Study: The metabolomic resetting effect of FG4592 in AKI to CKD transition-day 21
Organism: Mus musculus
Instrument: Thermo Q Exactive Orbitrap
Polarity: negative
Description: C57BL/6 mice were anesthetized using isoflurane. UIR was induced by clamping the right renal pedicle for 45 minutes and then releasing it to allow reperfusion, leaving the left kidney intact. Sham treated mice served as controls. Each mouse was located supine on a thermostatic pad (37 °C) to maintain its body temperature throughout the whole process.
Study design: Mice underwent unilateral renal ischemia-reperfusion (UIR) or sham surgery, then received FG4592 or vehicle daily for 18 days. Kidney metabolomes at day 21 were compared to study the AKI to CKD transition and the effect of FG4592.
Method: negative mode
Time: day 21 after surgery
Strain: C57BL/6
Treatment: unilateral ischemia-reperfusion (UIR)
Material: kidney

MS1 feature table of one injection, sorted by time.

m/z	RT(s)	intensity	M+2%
134.864	561	3.8e4	-
408.167	563	1.3e5	-
315.040	563	3.3e4	-
142.050	563	3.5e5	-
246.117	563	6.6e4	-
134.024	564	4.8e4	-
198.113	564	3.7e4	-
161.044	564	6.5e5	-
134.895	564	5.1e4	-
569.334	564	3.5e4	-
239.129	565	7.5e4	-
126.030	565	1.3e5	-
226.145	565	1.0e5	-
275.097	565	3.5e4	-
268.065	566	2.6e5	-
252.034	566	5.1e4	-
122.023	566	4.6e5	-
204.102	566	4.1e4	-
440.163	566	3.5e4	-
386.971	567	5.5e4	-
109.003	568	6.4e5	-
242.176	568	5.3e5	-
383.212	568	8.0e4	-
397.227	568	4.4e4	-
360.149	568	3.3e4	-
237.113	569	1.6e5	-
470.857	569	5.8e4	-
244.155	569	5.1e4	-
472.854	569	4.5e4	-
109.003	570	5.9e5	-
207.139	570	4.6e4	-
415.271	570	4.5e4	-
226.966	570	4.4e4	-
468.860	570	3.5e4	-
210.931	570	4.2e4	-
134.046	571	6.3e5	-
136.998	571	2.5e5	-
132.011	571	5.9e4	-
366.196	572	7.9e4	-
124.039	572	3.7e5	-
